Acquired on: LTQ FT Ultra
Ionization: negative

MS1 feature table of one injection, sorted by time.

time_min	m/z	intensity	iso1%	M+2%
1.36	308.916	9.8e3	-	-
1.36	170.944	7.1e3	-	-
1.39	154.974	2.0e4	-	-
1.50	300.912	2.0e4	-	-
1.50	370.881	1.1e4	-	-
1.50	526.836	1.1e4	-	-
1.50	446.877	1.0e4	-	-
1.50	604.814	9.2e3	-	-
1.50	814.319	7.2e3	-	-
1.53	370.869	2.6e5	22	15
1.53	232.925	2.6e5	-	-
1.53	292.892	2.0e5	-	-
1.53	310.902	1.5e5	-	-
1.53	430.836	1.1e5	31	19
1.53	508.813	9.2e4	34	23
1.53	154.947	8.9e4	-	-
1.53	412.825	8.4e4	26	15
1.53	420.846	6.8e4	24	17
1.53	484.880	5.8e4	24	25
1.53	388.892	5.1e4	14	-
1.53	406.903	4.7e4	17	-
1.53	293.891	4.0e4	-	-
1.53	562.857	3.8e4	30	26
1.53	448.846	3.6e4	25	-
1.53	498.823	3.5e4	-	-
1.53	466.869	3.2e4	29	23
1.53	311.902	3.1e4	-	-
1.53	274.881	2.9e4	-	-
1.53	550.769	2.8e4	37	-
1.53	360.879	2.6e4	-	-
1.53	294.889	2.6e4	-	-
1.53	604.796	2.5e4	-	-
1.53	480.813	2.4e4	-	-
1.53	628.747	2.3e4	38	27
1.53	596.775	2.1e4	33	-
1.53	614.786	2.1e4	32	-
1.53	640.835	2.1e4	-	-
1.53	173.958	2.1e4	-	-
1.53	458.831	2.0e4	-	-
1.53	312.899	1.9e4	-	-
1.53	544.847	1.9e4	25	32
1.53	378.890	1.6e4	-	-
1.53	338.910	1.6e4	-	-
1.53	536.808	1.5e4	-	-
1.53	490.803	1.5e4	-	-
1.53	260.932	1.5e4	-	-
1.53	622.824	1.4e4	-	-
1.53	424.895	1.3e4	-	-
1.53	356.908	1.3e4	-	-
1.53	476.841	1.3e4	28	-
1.53	174.955	1.2e4	-	-
1.53	214.914	1.2e4	-	-
1.53	218.964	1.2e4	-	-
1.53	352.858	1.1e4	-	-
1.53	306.938	1.1e4	-	-
1.53	674.752	8.7e3	-	-
1.53	155.947	7.8e3	-	-
1.53	544.829	7.1e3	-	-
1.53	156.944	6.6e3	-	-
1.56	474.843	3.1e4	-	-
1.56	404.886	1.4e4	-	-
1.59	396.865	3.6e4	29	14
1.59	336.899	3.2e4	-	-
1.59	198.954	2.3e4	-	-
1.59	380.906	1.9e4	-	-
1.59	276.932	1.6e4	-	-
1.59	258.921	1.2e4	-	-
1.59	335.902	7.7e3	-	-
1.59	197.958	6.7e3	-	-
1.62	302.928	1.3e4	-	-
1.62	221.020	1.0e4	-	-
1.62	164.984	8.6e3	-	-
1.65	218.031	6.6e4	-	-
1.65	427.045	2.8e4	-	-
1.65	261.042	2.3e4	-	-
1.65	428.041	2.2e4	-	-
1.65	131.014	2.2e4	-	-
1.65	401.049	2.1e4	-	-
1.65	402.045	1.8e4	-	-
1.65	175.021	1.5e4	-	-
1.65	130.017	1.4e4	-	-
1.65	174.024	1.2e4	-	-
1.65	461.015	1.0e4	-	-
1.65	391.012	9.9e3	-	-
1.65	392.009	9.4e3	-	-
1.65	462.012	9.1e3	-	-
1.65	216.039	8.7e3	-	-
1.65	252.002	8.7e3	-	-
1.65	252.998	8.5e3	-	-
1.65	460.019	8.2e3	-	-
1.65	393.005	7.3e3	-	-
1.65	260.046	6.9e3	-	-
1.68	263.035	2.3e4	-	-
1.68	400.052	1.5e4	-	-
1.68	288.035	1.0e4	-	-
1.68	306.045	9.9e3	-	-
1.68	358.038	9.7e3	-	-
1.68	159.009	7.7e3	-	-
1.68	305.049	7.2e3	-	-
2.25	162.839	2.9e4	-	-
2.28	221.021	9.1e3	-	-
2.28	814.343	7.8e3	-	-
2.34	160.842	3.3e4	-	-
2.34	164.836	1.1e4	-	-
2.34	386.992	1.0e4	-	-
2.80	194.928	7.5e3	-	-
6.15	425.109	1.2e4	-	-
6.15	409.114	8.9e3	-	-
6.38	465.104	6.6e3	26	-
6.70	221.015	7.4e3	-	-
6.83	411.130	1.3e4	-	-
6.98	367.104	7.1e3	-	-
7.05	425.146	1.4e4	-	-
7.08	221.016	8.5e3	-	-
7.11	271.167	1.4e4	-	-
7.14	383.099	9.0e3	-	-
7.17	221.016	8.6e3	-	-
7.20	814.516	8.6e3	-	-
7.29	221.018	9.2e3	-	-
7.29	543.136	8.0e3	-	-
7.32	435.094	6.7e3	-	-
7.38	511.110	1.1e4	24	-
7.38	487.110	7.9e3	-	-
7.41	455.084	1.0e4	-	-
7.41	369.119	9.8e3	-	-
7.41	415.089	8.5e3	-	-
7.41	497.094	8.4e3	-	-
7.47	423.094	1.3e4	-	-
7.47	459.115	9.7e3	-	-
7.47	814.528	8.1e3	-	-
7.47	485.094	7.9e3	-	-
7.50	221.019	9.5e3	-	-
7.56	381.120	9.8e3	-	-
7.56	407.099	7.3e3	-	-
7.65	529.120	7.1e3	-	-
7.68	814.543	8.4e3	-	-
7.68	407.099	6.8e3	-	-
7.71	383.099	1.3e4	28	-
7.71	449.110	7.5e3	-	-
7.74	221.020	8.1e3	-	-
7.74	467.084	7.0e3	-	-
7.77	411.094	1.9e4	22	-
7.77	469.099	1.4e4	-	-
7.80	424.125	7.0e3	-	-
7.80	454.136	6.7e3	-	-
7.83	471.115	1.6e4	-	-
7.86	441.104	2.4e4	-	-
7.86	483.115	1.9e4	-	-
7.86	397.078	9.0e3	-	-
7.86	493.099	7.2e3	-	-
7.89	453.104	2.2e4	-	-
7.89	423.094	1.7e4	-	-
7.89	399.094	1.6e4	21	-
7.89	427.089	1.6e4	26	-
7.89	814.530	1.0e4	-	-
7.89	515.141	9.8e3	-	-
7.89	501.125	9.6e3	-	-
7.89	466.136	7.5e3	-	-
7.89	451.136	7.3e3	-	-
7.89	482.131	6.8e3	-	-
7.92	429.104	1.6e4	-	-
7.92	439.089	1.5e4	-	-
7.92	221.022	1.2e4	-	-
7.92	401.109	1.1e4	-	-
7.92	425.073	8.6e3	-	-
7.92	527.105	6.9e3	-	-
7.95	437.109	2.0e4	-	-
7.95	371.099	9.9e3	-	-
8.01	469.340	7.8e4	-	-
8.01	455.120	3.1e4	-	-
8.01	541.120	7.5e3	-	-
8.04	395.099	1.8e4	-	-
8.07	341.088	6.8e3	-	-
8.13	499.110	1.1e4	-	-
8.16	457.099	1.2e4	-	-
8.16	487.146	1.1e4	-	-
8.16	409.078	7.5e3	-	-
8.19	221.023	8.9e3	-	-
8.19	343.104	6.6e3	-	-
8.31	513.125	1.3e4	-	-
8.31	435.141	6.8e3	-	-
8.34	441.104	2.4e4	28	-
8.34	383.099	1.6e4	-	-
8.34	383.135	1.5e4	-	-
8.34	353.088	8.3e3	-	-
8.37	425.109	3.4e4	-	-
8.37	379.104	9.7e3	-	-
8.40	415.125	1.5e4	-	-
8.40	555.136	9.4e3	-	-
8.43	473.167	8.9e3	-	-
8.43	567.136	6.7e3	-	-
8.52	485.131	2.1e4	-	-
8.52	527.141	1.4e4	-	-
8.52	814.536	1.2e4	-	-
8.52	452.120	7.4e3	-	-
8.52	440.120	7.1e3	-	-
8.55	397.114	2.8e4	23	-
8.55	443.120	2.3e4	-	-
8.55	497.131	2.0e4	-	-
8.55	463.125	1.2e4	-	-
8.55	221.021	1.1e4	-	-
8.55	438.113	6.9e3	-	-
8.55	571.167	6.8e3	-	-
8.57	369.083	8.5e3	-	-
8.60	381.083	7.8e3	-	-
8.63	443.084	6.9e3	-	-
8.66	409.078	7.9e3	-	-
8.66	557.152	7.9e3	-	-
8.66	387.130	7.6e3	-	-
8.66	470.139	7.6e3	-	-
8.69	495.115	1.7e4	-	-
8.69	383.135	1.5e4	-	-
8.69	473.131	9.6e3	-	-
8.72	258.135	2.4e4	-	-
8.72	479.120	1.6e4	-	-
8.72	440.128	9.7e3	-	-
8.72	814.546	8.2e3	-	-
8.72	431.120	8.1e3	-	-
8.75	385.114	1.6e4	-	-
8.75	367.104	1.5e4	18	-
8.75	435.094	9.1e3	-	-
8.75	325.093	7.3e3	-	-
8.78	355.104	1.3e4	-	-
8.78	481.099	1.1e4	-	-
8.78	451.089	1.1e4	-	-
8.78	491.194	9.7e3	-	-
8.78	327.109	8.0e3	-	-
8.78	599.162	6.6e3	-	-
8.81	357.119	9.4e3	-	-
8.81	426.113	7.6e3	-	-
8.84	551.141	1.0e4	-	-
8.87	427.125	3.2e4	24	-
8.87	369.119	1.8e4	-	-
8.87	499.146	1.7e4	-	-
8.87	463.125	1.1e4	-	-
8.90	221.018	1.4e4	-	-
8.90	465.104	1.3e4	-	-
8.90	456.123	8.4e3	-	-
8.93	413.109	2.3e4	-	-
8.93	429.141	1.8e4	-	-
8.95	459.151	1.0e4	-	-
8.95	523.110	6.9e3	-	-
8.98	457.136	2.2e4	-	-
8.98	381.120	2.1e4	-	-
8.98	421.115	1.9e4	-	-
9.01	451.125	2.8e4	-	-
9.01	445.136	9.5e3	-	-
9.01	581.152	7.4e3	-	-
9.04	395.099	1.9e4	-	-
9.04	507.115	7.9e3	-	-
9.07	467.120	2.7e4	-	-
9.10	457.172	1.4e4	-	-
9.10	442.144	9.1e3	-	-
9.10	585.183	7.2e3	-	-
9.13	407.099	1.3e4	-	-
9.16	437.110	2.5e4	-	-
9.16	471.151	2.1e4	-	-
9.16	435.130	1.9e4	-	-
9.16	814.573	1.1e4	-	-
9.16	529.157	1.0e4	-	-
9.16	371.135	9.1e3	-	-
9.21	370.235	1.7e4	-	-
9.24	397.114	3.2e4	-	-
9.24	541.157	1.5e4	28	-
9.24	438.141	7.3e3	-	-
9.30	469.136	2.8e4	-	-
9.30	493.136	1.8e4	-	-
9.30	365.124	1.2e4	-	-
9.30	454.144	1.1e4	-	-
9.30	498.170	7.4e3	-	-
9.33	423.130	4.0e4	-	-
9.33	221.018	1.4e4	-	-
9.33	521.131	8.7e3	-	-
9.33	341.125	8.3e3	-	-
9.36	455.156	3.0e4	-	-
9.36	399.130	2.4e4	-	-
9.36	449.110	1.2e4	-	-
9.36	814.546	1.1e4	-	-
9.36	477.104	7.1e3	-	-
9.39	481.136	2.9e4	-	-
9.39	525.126	1.2e4	-	-
9.39	583.167	9.2e3	-	-
9.39	593.152	7.6e3	-	-
9.42	439.125	3.9e4	-	-
9.42	507.151	1.8e4	-	-
9.42	539.141	1.2e4	-	-
9.42	535.146	9.0e3	-	-
9.42	468.123	8.0e3	-	-
9.42	491.120	7.9e3	-	-
9.45	555.172	1.2e4	-	-
9.48	411.130	3.6e4	-	-
9.48	409.114	2.9e4	-	-
9.48	479.120	1.9e4	-	-
9.48	353.125	1.2e4	-	-
9.48	569.152	1.0e4	-	-
9.48	814.557	1.0e4	-	-
9.48	426.149	1.0e4	-	-
9.48	501.162	1.0e4	-	-
9.48	419.099	7.8e3	-	-
9.48	482.139	7.2e3	-	-
9.50	453.141	4.2e4	-	-
9.50	397.114	3.0e4	-	-
9.50	511.146	2.0e4	-	-
9.50	513.162	1.7e4	-	-
9.53	383.135	1.9e4	-	-
9.53	509.131	1.5e4	-	-
9.53	385.151	9.9e3	-	-
9.53	429.177	8.9e3	-	-
9.56	441.141	3.5e4	-	-
9.56	465.141	2.9e4	-	-
9.56	413.146	2.7e4	-	-
9.56	339.109	1.1e4	-	-
9.56	323.114	6.9e3	-	-
9.59	515.178	1.1e4	-	-
9.59	410.118	7.1e3	-	-
9.59	625.178	7.1e3	-	-
9.62	449.146	2.0e4	-	-
9.62	569.188	1.1e4	-	-
9.62	571.204	8.2e3	-	-
9.62	609.183	7.1e3	-	-
9.68	483.151	3.0e4	31	-
9.68	505.136	8.7e3	-	-
9.71	397.151	2.8e4	-	-
9.71	553.157	1.3e4	40	-
9.71	405.120	9.8e3	-	-
9.71	466.144	6.8e3	-	-
9.74	495.151	2.5e4	-	-
9.74	407.099	1.0e4	-	-
9.74	814.536	1.0e4	-	-
9.74	401.146	9.6e3	-	-
9.74	412.133	9.0e3	-	-
9.74	537.126	8.4e3	-	-
9.74	557.188	7.7e3	-	-
9.77	395.135	3.3e4	-	-
9.77	469.172	2.5e4	-	-
9.77	525.162	2.0e4	-	-
9.77	527.178	1.5e4	-	-
9.77	567.173	1.2e4	42	-
9.77	543.173	9.9e3	-	-
9.77	424.133	9.0e3	-	-
9.77	487.183	7.4e3	-	-
9.79	523.146	1.7e4	-	-
9.79	221.019	1.2e4	-	-
9.79	399.166	1.1e4	-	-
9.79	583.204	9.7e3	-	-
9.79	529.193	7.0e3	-	-
9.79	498.134	6.9e3	-	-
9.79	591.173	6.9e3	-	-
9.82	814.517	1.0e4	-	-
9.82	623.199	7.1e3	-	-
9.85	427.161	2.4e4	29	-
9.85	381.120	1.9e4	-	-
9.85	367.104	1.3e4	-	-
9.88	452.128	6.7e3	-	-
9.91	485.167	1.9e4	31	-
9.94	499.183	1.4e4	-	-
9.94	475.125	6.8e3	-	-
9.97	443.156	1.7e4	-	-
9.97	814.486	8.8e3	-	-
9.97	595.167	8.8e3	-	-
10.03	421.114	1.8e4	-	-
10.03	814.474	1.1e4	-	-
10.06	433.115	1.0e4	-	-
10.06	456.160	8.3e3	-	-
10.08	383.099	1.1e4	-	-
10.08	415.161	9.6e3	-	-
10.11	597.183	8.3e3	-	-
10.11	611.199	7.7e3	-	-
10.11	391.104	7.3e3	-	-
10.14	409.114	2.5e4	-	-
10.14	421.115	2.1e4	-	-
10.14	383.135	1.7e4	-	-
10.14	496.155	8.6e3	-	-
10.17	371.219	4.0e4	-	-
10.17	449.146	2.5e4	-	-
10.17	441.177	2.0e4	-	-
10.20	435.130	2.2e4	-	-
10.23	437.146	4.2e4	-	-
10.23	539.178	1.5e4	-	-
10.26	467.156	3.4e4	-	-
10.26	814.459	1.0e4	-	-
10.26	440.165	9.8e3	-	-
10.29	814.446	1.0e4	-	-
10.29	549.162	1.0e4	-	-
10.29	379.104	9.4e3	-	-
10.32	425.146	4.5e4	-	-
10.32	405.120	1.2e4	-	-
10.32	221.011	1.1e4	-	-
10.32	489.141	7.3e3	-	-
10.35	463.125	1.4e4	-	-
10.35	410.154	8.0e3	-	-
10.35	396.139	7.9e3	-	-
10.38	369.156	1.1e4	-	-
10.38	433.115	8.9e3	-	-
10.38	665.210	8.2e3	-	-
10.41	438.149	1.0e4	-	-
10.41	468.160	9.8e3	-	-
10.41	527.214	8.1e3	-	-
10.44	511.183	2.1e4	-	-
10.47	510.170	7.8e3	-	-
